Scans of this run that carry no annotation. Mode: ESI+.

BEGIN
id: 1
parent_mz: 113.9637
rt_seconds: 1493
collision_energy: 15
No.,m/z,norm. int.
1,106.5750,100
2,110.4140,74
END

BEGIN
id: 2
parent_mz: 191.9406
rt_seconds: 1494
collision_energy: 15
No.,m/z,norm. int.
1,104.9585,19
2,107.0495,74
3,109.0766,25
4,116.9327,88
5,118.9235,17
6,132.9054,26
7,133.9030,17
8,134.8961,17
9,135.0430,81
10,135.0770,52
11,143.9257,17
12,150.9109,35
13,150.9172,34
14,152.9036,23
15,154.9991,35
16,168.9198,17
17,170.9977,41
18,189.0177,100
END

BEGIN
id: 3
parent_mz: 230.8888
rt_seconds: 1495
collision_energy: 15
No.,m/z,norm. int.
1,127.9102,26
2,131.9213,14
3,132.9050,100
4,133.0798,17
5,133.9047,39
6,133.9116,15
7,146.9337,22
8,148.0501,14
9,150.9135,23
10,152.9043,18
11,162.9153,15
12,164.9998,13
13,173.8711,14
14,175.0330,37
15,193.9291,14
16,203.0862,26
17,204.8497,19
18,205.8033,14
END

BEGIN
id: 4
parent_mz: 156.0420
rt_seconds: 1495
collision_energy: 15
No.,m/z,norm. int.
1,100.9314,65
2,112.0490,81
3,113.9395,67
4,114.9468,100
5,115.9525,68
6,115.9666,77
7,130.0648,48
8,136.9279,48
END

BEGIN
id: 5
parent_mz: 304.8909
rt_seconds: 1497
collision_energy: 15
No.,m/z,norm. int.
1,130.0171,47
2,156.8900,53
3,172.8636,83
4,172.8833,50
5,207.8814,67
6,209.8699,100
7,209.8756,60
8,224.8768,33
9,227.8836,79
10,228.8864,66
11,230.9186,34
12,233.8886,51
13,240.8819,57
14,244.9371,33
15,246.8591,28
16,248.9036,51
17,259.9082,30
18,279.1752,36
END

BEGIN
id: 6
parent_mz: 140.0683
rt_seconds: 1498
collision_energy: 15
No.,m/z,norm. int.
1,100.9565,34
2,102.0119,68
3,108.8872,64
4,110.0329,100
5,124.8917,89
6,140.0679,77
END

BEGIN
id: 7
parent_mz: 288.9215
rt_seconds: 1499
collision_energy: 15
No.,m/z,norm. int.
1,122.9432,27
2,138.0365,39
3,155.8945,37
4,156.8891,48
5,172.8620,70
6,175.8772,33
7,185.8825,100
8,206.8992,45
9,212.8783,29
10,215.8288,33
11,221.9528,36
12,222.9309,27
13,230.8580,27
14,232.9026,57
15,241.8921,43
16,249.0279,37
17,254.8496,29
18,270.9755,34
END

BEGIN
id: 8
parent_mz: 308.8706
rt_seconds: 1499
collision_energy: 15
No.,m/z,norm. int.
1,111.0235,48
2,139.0784,82
3,140.0674,57
4,168.1909,94
5,184.9088,66
6,190.9812,54
7,209.8706,90
8,209.8781,92
9,210.8821,77
10,216.8595,39
11,218.9034,40
12,222.9177,61
13,224.9102,46
14,227.8856,62
15,236.1253,100
16,246.8929,59
17,250.8979,44
18,250.9065,93
END

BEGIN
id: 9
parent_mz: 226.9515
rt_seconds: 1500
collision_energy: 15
No.,m/z,norm. int.
1,116.9453,22
2,128.9105,17
3,129.9129,29
4,130.8952,19
5,131.0628,25
6,132.9041,74
7,133.1144,18
8,134.9196,18
9,140.9009,17
10,147.9019,19
11,149.9054,100
12,150.0476,25
13,150.9156,35
14,165.9151,17
15,166.9163,19
16,167.9189,47
17,168.9172,16
18,169.9230,25
END

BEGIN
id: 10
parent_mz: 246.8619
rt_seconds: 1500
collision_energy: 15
No.,m/z,norm. int.
1,117.0707,37
2,120.9552,40
3,131.0313,37
4,132.9036,36
5,144.9167,82
6,156.8897,55
7,160.9095,30
8,162.9041,24
9,164.9229,31
10,165.9141,24
11,188.9039,100
12,190.9033,25
13,190.9471,35
14,206.9550,29
15,209.0315,49
16,210.9756,58
17,212.9424,34
18,218.0907,70
END

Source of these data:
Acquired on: Waters SYNAPT G2-S
